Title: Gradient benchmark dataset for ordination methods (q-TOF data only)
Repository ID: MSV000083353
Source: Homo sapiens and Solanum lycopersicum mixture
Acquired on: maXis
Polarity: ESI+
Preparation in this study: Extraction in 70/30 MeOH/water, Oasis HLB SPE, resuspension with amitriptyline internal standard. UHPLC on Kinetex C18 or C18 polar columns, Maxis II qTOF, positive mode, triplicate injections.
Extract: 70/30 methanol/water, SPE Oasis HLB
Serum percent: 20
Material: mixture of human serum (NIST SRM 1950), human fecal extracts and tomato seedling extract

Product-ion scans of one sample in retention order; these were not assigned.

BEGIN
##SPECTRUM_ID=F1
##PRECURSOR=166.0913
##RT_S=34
91.0558  7
93.0688  4
102.0480  5
103.0317  7
103.0556  100
104.0581  9
107.0506  5
110.0603  4
118.0656  6
119.0700  4
120.0811  79
121.0867  13
END

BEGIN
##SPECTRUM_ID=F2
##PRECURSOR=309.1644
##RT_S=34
99.0447  9
102.0922  9
120.0824  14
124.0816  9
129.0266  14
163.0442  9
171.0620  9
181.0503  86
202.0955  11
216.0402  11
220.0406  12
225.0763  66
226.0825  20
227.0620  10
231.0663  41
242.0589  13
260.0720  40
261.0774  11
275.0565  18
275.0938  100
276.0931  24
289.0631  9
END

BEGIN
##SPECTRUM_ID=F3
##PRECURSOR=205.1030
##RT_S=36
91.0557  7
115.0546  19
116.0561  8
117.0579  32
118.0663  100
119.0693  12
130.0655  23
132.0806  18
133.0862  5
142.0675  22
143.0754  64
144.0831  32
145.0874  7
146.0619  64
147.0656  21
159.0996  10
160.0416  4
160.0809  4
170.0619  16
178.0531  8
188.0715  10
202.9688  4
END

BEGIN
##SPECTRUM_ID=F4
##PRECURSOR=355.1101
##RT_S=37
107.0538  3
117.0234  3
134.0396  4
135.0441  35
145.0301  26
162.0521  3
163.0402  100
164.0451  8
END

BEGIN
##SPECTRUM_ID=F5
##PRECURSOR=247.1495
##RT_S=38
91.0549  6
115.0563  7
116.9748  4
117.0682  5
118.0442  3
118.0668  66
119.0699  6
122.0609  3
135.0498  4
142.0650  6
143.0742  23
144.0822  32
145.0853  12
146.0614  100
147.0655  13
163.0372  4
170.0633  11
171.0631  3
176.0934  5
188.0714  39
189.0798  5
230.0835  4
END

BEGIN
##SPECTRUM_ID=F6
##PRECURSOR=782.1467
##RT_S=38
144.0810  100
145.0838  13
161.1079  6
622.0291  22
623.0396  4
END

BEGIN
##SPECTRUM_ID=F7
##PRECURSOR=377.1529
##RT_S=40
110.0625  3
121.0879  4
133.9702  7
144.0788  3
172.0287  3
172.0877  23
200.0804  6
216.0790  26
223.0430  3
230.1594  3
243.0898  100
244.0900  16
246.9214  4
255.0766  4
269.0792  3
275.0950  3
331.9576  4
335.1592  7
337.1975  6
353.1819  6
355.1929  6
377.1490  10
END

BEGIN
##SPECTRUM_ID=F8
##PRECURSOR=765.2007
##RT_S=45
239.0445  4
303.0537  6
317.0871  11
325.0344  9
331.1005  7
332.1122  5
463.1420  100
464.1424  16
540.0013  6
582.0224  4
602.0219  7
622.0275  8
649.9523  4
677.9781  6
695.9730  7
739.9680  11
END

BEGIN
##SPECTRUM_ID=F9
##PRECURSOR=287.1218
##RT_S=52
82.0657  13
97.0682  5
102.0951  5
105.0357  40
119.0498  7
122.1003  6
132.0845  5
150.0957  18
168.0744  5
168.1033  100
172.0878  38
173.1027  15
189.1086  6
198.0676  18
200.0850  5
202.1086  5
216.0796  14
216.1131  7
243.0915  25
244.1073  8
263.9051  6
287.1181  10
END

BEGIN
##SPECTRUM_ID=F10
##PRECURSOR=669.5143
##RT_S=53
126.0574  5
270.9917  5
278.0971  5
339.1941  6
369.1698  5
404.0056  5
519.9980  5
540.0021  23
582.0275  10
602.0259  31
603.0236  8
622.0290  100
623.0337  14
624.0313  8
END

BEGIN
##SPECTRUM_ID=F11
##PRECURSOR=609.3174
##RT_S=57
247.0128  3
303.0501  99
304.0182  3
304.0533  16
336.1704  4
355.2200  3
390.0262  3
609.3091  100
END

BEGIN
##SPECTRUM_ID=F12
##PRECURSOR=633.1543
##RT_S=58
185.0146  4
201.0080  4
219.0203  3
237.0350  2
243.0818  2
303.0511  15
304.0627  3
324.0245  5
325.0349  8
331.1008  46
332.1053  3
341.0037  3
359.0112  2
377.0206  10
395.0310  8
396.0294  3
419.0269  3
486.0412  3
487.0918  3
503.0522  7
622.0334  14
633.1456  100
END

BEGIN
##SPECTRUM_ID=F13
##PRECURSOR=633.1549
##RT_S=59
161.0157  6
185.0103  6
201.0086  6
219.0185  12
303.0504  56
304.0543  9
324.0255  14
325.0338  19
331.1018  100
332.1072  14
340.9971  6
377.0214  17
378.0235  7
395.0360  18
396.0342  4
401.0242  6
419.0297  5
485.0382  4
487.0891  6
503.0516  6
622.0283  25
631.0972  10
END

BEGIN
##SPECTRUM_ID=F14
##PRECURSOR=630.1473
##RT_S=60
85.0310  7
129.0557  7
158.9969  10
177.0063  8
201.0086  16
203.0248  11
219.0204  21
237.0377  7
303.0497  92
304.0534  19
324.0243  14
325.0284  18
331.1008  100
377.0165  21
395.0300  24
401.0136  7
419.0247  20
420.0202  5
485.0343  7
486.0337  8
487.0874  10
503.0527  15
END

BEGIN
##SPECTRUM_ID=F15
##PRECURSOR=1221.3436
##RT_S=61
303.0518  100
304.0560  16
465.1041  15
END

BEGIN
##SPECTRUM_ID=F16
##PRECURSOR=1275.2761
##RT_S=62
303.0171  8
303.0547  12
363.0380  8
433.0090  6
443.0115  8
503.0180  10
518.0109  15
518.9359  7
519.0244  99
520.0278  31
521.0203  14
633.1464  22
634.1409  10
656.9998  7
658.0075  100
658.9440  9
658.9993  31
660.0110  12
665.0229  7
665.0838  40
666.0894  14
667.0896  13
END

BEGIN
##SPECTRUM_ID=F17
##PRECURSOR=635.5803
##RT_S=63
185.0067  5
185.0399  6
201.0144  6
219.0188  11
237.0293  6
303.0509  45
324.0248  16
325.0350  19
331.1020  76
359.0066  7
377.0145  8
394.9884  6
395.0273  13
396.0311  6
485.0609  5
487.0849  12
503.0504  7
622.0231  45
623.0344  9
633.0579  7
633.1445  100
634.0706  6
END

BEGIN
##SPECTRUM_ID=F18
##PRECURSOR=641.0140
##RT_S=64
187.1470  8
219.1474  5
222.1150  6
303.0447  7
455.9934  7
518.0032  12
521.9968  10
539.9967  11
582.0222  9
598.2336  6
602.0222  100
603.0230  18
619.9590  5
622.0123  8
637.9783  9
638.2666  6
639.2919  6
END

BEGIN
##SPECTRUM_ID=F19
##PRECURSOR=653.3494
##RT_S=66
143.1237  52
602.0174  96
622.0146  100
END

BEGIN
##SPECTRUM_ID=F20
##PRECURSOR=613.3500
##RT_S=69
252.1024  10
303.0518  100
304.0521  21
355.0698  11
374.9784  9
488.1367  10
558.0148  13
END

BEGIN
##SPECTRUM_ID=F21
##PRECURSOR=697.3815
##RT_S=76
414.5643  31
602.0125  29
622.0255  100
END

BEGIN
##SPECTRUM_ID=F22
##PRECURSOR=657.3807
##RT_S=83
121.0873  41
228.9460  39
231.0649  37
323.0956  100
340.2210  38
509.0632  42
END

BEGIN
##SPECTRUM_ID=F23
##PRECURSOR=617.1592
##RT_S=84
185.0459  12
269.9361  27
277.0887  14
291.9330  22
308.0325  37
309.0344  29
331.0985  100
331.9583  19
332.1078  15
351.9643  20
373.9539  12
393.9712  35
395.9673  10
413.9821  10
415.9710  15
455.9536  11
455.9851  22
471.0939  22
476.0029  33
477.9924  46
540.0035  83
558.0208  61
END

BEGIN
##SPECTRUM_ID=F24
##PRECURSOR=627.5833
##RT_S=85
116.9886  6
177.0011  9
201.0109  7
219.0228  17
268.9337  6
287.0530  15
289.0590  6
289.9451  11
343.0120  8
361.0232  24
379.0367  21
403.0364  7
414.9835  6
477.9929  13
541.0081  7
542.0002  11
543.0085  7
622.0284  55
623.0352  15
623.9404  11
624.0383  100
625.0331  44
END

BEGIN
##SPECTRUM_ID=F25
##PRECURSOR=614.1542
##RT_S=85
95.0169  12
98.9775  14
129.0589  13
172.1402  14
219.0173  14
260.0476  13
287.0560  51
303.0524  18
304.0565  13
305.0524  13
308.0310  16
309.0345  13
331.0965  100
331.2186  15
335.1650  24
361.0175  13
379.0338  13
471.0934  14
END

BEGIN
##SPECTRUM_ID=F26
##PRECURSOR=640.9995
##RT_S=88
191.9586  7
222.1172  6
293.1939  6
358.1567  6
455.0617  6
455.9877  8
521.9906  5
538.0148  8
540.0156  7
542.0075  5
562.0069  8
582.0305  14
599.9629  6
601.9305  8
602.0210  100
603.0153  20
604.0406  10
619.9601  7
637.9817  11
END

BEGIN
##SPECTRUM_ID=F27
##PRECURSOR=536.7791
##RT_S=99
84.0791  9
100.0770  5
109.1016  7
112.0775  45
127.0428  10
145.0482  10
145.1060  6
147.1162  5
157.1033  7
161.1305  5
254.2017  5
271.2016  5
414.3367  33
415.3387  12
456.1953  5
479.1309  6
526.7574  11
527.2611  11
527.7656  100
528.2598  43
528.7689  9
529.2661  9
END

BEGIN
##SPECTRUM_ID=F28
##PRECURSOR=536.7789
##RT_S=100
84.0814  3
97.0298  5
100.0760  5
107.0865  3
111.0829  3
112.0761  39
124.1119  9
127.0401  7
142.1260  4
145.0519  5
147.1208  4
149.0981  4
253.2071  5
255.2102  5
414.3356  28
415.3409  9
479.1331  5
509.1569  3
527.7653  100
528.2648  53
528.7678  15
529.2670  7
END

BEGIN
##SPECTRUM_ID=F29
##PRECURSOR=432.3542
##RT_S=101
112.0760  16
161.1377  4
255.2119  5
273.2211  9
414.3372  100
415.3419  26
416.3418  3
END

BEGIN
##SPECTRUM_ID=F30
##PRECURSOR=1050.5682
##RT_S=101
271.2066  5
430.3222  4
1030.5232  4
1032.5414  100
1033.5406  65
1034.5461  22
1035.5432  4
1048.5387  5
END
